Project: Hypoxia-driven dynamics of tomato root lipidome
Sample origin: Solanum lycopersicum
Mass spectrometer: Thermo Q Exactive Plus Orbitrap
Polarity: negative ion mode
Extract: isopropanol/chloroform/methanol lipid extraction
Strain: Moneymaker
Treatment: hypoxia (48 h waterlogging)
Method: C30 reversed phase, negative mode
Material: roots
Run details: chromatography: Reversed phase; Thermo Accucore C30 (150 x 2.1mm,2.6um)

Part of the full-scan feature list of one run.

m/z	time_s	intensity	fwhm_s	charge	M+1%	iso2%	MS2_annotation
141.091	69	1.1e6	8	1	8	-
236.105	69	1.0e6	6	1	19	-
221.154	69	8.6e5	6	1	17	-
309.207	69	8.6e5	10	1	20	-
309.171	69	8.5e5	8	1	19	-
393.101	69	7.2e5	8	1	24	-
438.099	69	6.8e5	8	1	28	-
265.148	71	2.5e7	6	1	13	4
116.906	71	9.9e6	8	1	1	100
120.900	71	3.4e6	8	-	-	-
239.129	71	2.2e6	8	1	16	-
277.184	71	9.2e5	6	1	14	-
311.223	71	8.6e5	11	1	20	-	C18H31O4-
297.153	71	6.7e5	6	1	19	37
179.107	73	5.0e6	6	1	11	-
134.893	73	2.4e6	10	-	-	-
136.890	73	7.6e5	10	-	-	-
508.180	76	2.4e6	10	1	22	4
440.192	76	2.1e6	8	-	-	-	C21H30NO9-
394.187	76	8.6e5	15	1	24	-	C20H28NO7-
554.170	76	7.6e5	10	1	35	9
174.955	93	8.0e5	125	-	-	-
149.936	93	6.9e5	31	-	-	-
100.932	98	4.1e6	6	-	-	-
194.923	98	6.9e5	447	-	-	-
293.179	98	3.7e6	6	1	13	4
193.926	98	2.8e6	437	-	-	-
192.928	98	1.7e6	463	-	-	-
200.858	98	7.7e5	164	-	-	-
117.918	98	6.2e5	23	-	-	-
134.893	100	7.2e5	17	-	-	-
115.919	103	2.4e7	117	-	-	-
158.974	103	1.7e7	24	-	-	-
116.927	103	1.1e7	29	1	0	-
132.922	103	7.9e6	57	-	-	-
116.919	103	2.8e6	42	1	8	-
258.901	103	1.8e6	164	-	-	-
117.927	103	1.2e6	164	-	-	-
133.922	103	9.5e5	105	-	-	-
117.918	103	7.2e5	3	-	-	-
113.925	104	1.2e6	10	-	-	-
144.922	106	2.2e7	248	-	-	-
100.932	106	4.8e6	8	-	-	-
145.922	106	2.5e6	177	1	10	-
142.928	106	1.1e6	21	-	-	-
116.927	110	1.0e7	5	-	-	-
100.932	110	4.7e6	5	-	-	-
101.932	110	6.8e5	38	-	-	-
117.918	110	6.7e5	12	-	-	-
118.923	110	6.4e5	51	-	-	-
189.920	111	2.3e6	281	-	-	-
113.925	111	9.9e5	13	-	-	-
116.927	114	7.8e6	77	-	-	-
564.330	120	1.1e6	27	1	29	-	LPC 18:2, C26H50NO7P [M+HCOO]-
199.850	124	9.7e5	164	-	-	-
113.925	124	7.8e5	8	-	-	-
116.920	125	1.7e6	5	-	-	-
476.278	125	1.4e6	22	1	25	5	LPE 18:2, C23H44NO7P [M-H]-
100.932	126	3.0e6	3	-	-	-
142.928	126	8.2e5	14	-	-	-
100.932	130	3.0e6	3	-	-	-
113.925	133	7.4e5	9	-	-	-
134.893	136	6.0e5	31	-	-	-
100.932	141	2.9e6	4	-	-	-
142.928	141	8.2e5	6	-	-	-
100.932	145	2.9e6	2	-	-	-
100.932	147	3.0e6	3	-	-	-
116.920	148	1.6e6	6	-	-	-
113.925	153	7.9e5	8	-	-	-
149.936	153	7.1e5	66	-	-	-
132.922	156	5.0e6	28	1	0	3
142.928	156	8.7e5	13	-	-	-
113.925	161	7.5e5	6	-	-	-
540.330	164	1.6e6	26	1	29	-
116.919	167	1.9e6	16	-	-	-
142.928	167	8.0e5	12	1	3	-
113.925	168	7.9e5	6	-	-	-
132.922	170	5.2e6	27	-	-	-
145.930	170	9.9e5	219	-	-	-
100.932	171	3.3e6	20	-	-	-
452.278	171	2.0e6	23	1	24	4	LPE 16:0, C21H44NO7P [M-H]-
116.920	171	1.6e6	3	-	-	-
303.898	171	1.2e6	201	1	23	-
142.928	171	9.0e5	7	-	-	-
212.910	171	1.5e6	416	-	-	-
117.935	173	5.8e5	24	-	-	-
116.919	174	1.7e6	4	-	-	-
116.920	177	1.6e6	2	-	-	-
573.390	177	1.2e6	29	1	31	6
113.925	178	6.6e5	4	-	-	-
142.928	179	7.3e5	9	-	-	-
113.925	181	6.5e5	8	-	-	-
485.338	185	2.4e6	23	1	26	5
116.919	187	1.6e6	16	-	-	-
142.928	187	7.3e5	14	-	-	-
100.932	190	2.5e6	3	-	-	-
113.925	190	6.4e5	5	-	-	-
219.175	193	4.9e6	17	1	16	-
132.922	199	4.1e6	21	-	-	-
113.925	199	6.5e5	11	-	-	-
149.936	199	6.0e5	56	-	-	-
142.928	203	6.9e5	12	-	-	-
100.932	205	2.3e6	2	-	-	-
142.928	205	6.9e5	4	-	-	-
116.919	206	1.5e6	17	-	-	-
142.928	210	6.6e5	11	-	-	-
116.920	220	1.4e6	2	-	-	-
142.928	220	7.3e5	17	-	-	-
116.920	224	1.1e6	2	1	9	-
116.919	228	1.6e6	10	1	8	-
113.925	229	6.8e5	8	-	-	-
132.922	231	4.2e6	37	-	-	-
100.932	231	2.6e6	19	-	-	-
116.920	234	1.2e6	2	-	-	-
113.925	240	5.9e5	7	-	-	-
142.928	241	6.0e5	7	-	-	-
100.932	242	2.5e6	14	-	-	-
116.920	244	1.4e6	4	-	-	-
113.925	245	6.2e5	9	-	-	-
116.920	246	1.2e6	2	-	-	-
142.928	249	6.6e5	10	-	-	-
132.922	252	4.1e6	10	1	0	-
113.925	258	5.8e5	4	-	-	-
132.922	262	3.9e6	5	-	-	-
100.932	262	2.5e6	16	-	-	-
142.928	262	6.8e5	7	-	-	-
113.925	262	5.8e5	8	-	-	-
132.922	266	3.8e6	6	-	-	-
142.928	266	6.6e5	7	-	-	-
134.893	268	6.2e5	33	-	-	-
132.922	271	3.9e6	3	1	0	-
113.925	271	6.0e5	10	-	-	-
132.922	276	4.4e6	6	-	-	-
100.932	276	2.7e6	7	-	-	-
118.923	276	6.2e5	51	-	-	-
100.932	278	2.5e6	3	-	-	-
142.928	278	7.0e5	11	-	-	-
142.928	282	6.9e5	14	-	-	-
132.922	282	4.3e6	5	-	-	-
113.925	282	6.8e5	15	-	-	-
117.935	282	5.8e5	7	-	-	-
116.920	287	1.1e6	2	-	-	-
132.922	289	4.1e6	6	-	-	-
117.935	294	6.1e5	11	-	-	-
158.974	297	1.2e7	23	1	3	1
100.932	297	2.8e6	22	-	-	-
159.974	297	1.2e6	35	1	10	1
424.156	297	6.4e5	21	1	29	5
142.928	301	6.9e5	8	-	-	-
113.925	303	7.1e5	6	-	-	-
142.928	306	7.3e5	5	-	-	-
117.935	306	6.4e5	16	-	-	-
117.927	309	7.5e5	246	1	9	-
116.927	311	6.5e6	167	-	-	-
132.922	311	4.6e6	25	-	-	-
100.932	311	2.9e6	17	-	-	-
116.919	311	1.6e6	41	-	-	-
142.928	311	7.0e5	6	-	-	-
113.925	312	6.2e5	3	-	-	-
118.923	312	6.2e5	50	-	-	-
142.928	314	6.8e5	15	-	-	-
134.893	316	6.5e5	9	-	-	-
116.920	328	1.0e6	2	-	-	-
100.932	330	2.2e6	12	-	-	-
132.922	332	3.7e6	30	-	-	-
142.928	332	6.2e5	16	-	-	-
142.928	346	5.8e5	5	-	-	-
132.922	348	3.8e6	17	-	-	-
142.928	349	6.2e5	8	-	-	-
112.984	368	1.8e7	44	1	2	-
159.974	368	1.3e6	25	1	9	1
226.978	368	5.7e5	24	1	5	-
158.974	370	1.2e7	24	1	3	3
400.156	370	1.3e6	19	1	23	4
355.158	370	6.6e5	18	1	17	2
156.980	370	6.0e5	24	-	-	-
116.920	370	1.0e6	3	-	-	-
116.927	376	5.5e6	36	-	-	-
142.928	382	5.8e5	16	-	-	-
426.172	385	5.7e5	18	1	28	5
117.935	392	5.7e5	8	-	-	-
134.893	394	6.8e5	6	-	-	-
113.925	398	5.8e5	4	-	-	-
116.927	403	5.7e6	49	-	-	-
132.922	403	3.9e6	77	-	-	-
100.932	403	2.6e6	37	-	-	-
142.928	403	6.5e5	23	-	-	-
117.935	403	6.2e5	10	-	-	-
116.920	407	1.1e6	2	-	-	-
116.920	410	1.1e6	3	-	-	-
142.928	414	5.8e5	6	-	-	-
117.935	419	5.7e5	14	-	-	-
100.932	421	2.3e6	12	-	-	-
100.932	436	2.3e6	7	-	-	-
117.935	436	6.5e5	5	-	-	-
142.928	442	6.1e5	12	-	-	-
117.935	444	6.0e5	4	-	-	-
100.932	444	2.6e6	8	-	-	-
116.920	445	1.1e6	3	-	-	-
113.925	447	5.7e5	7	-	-	-
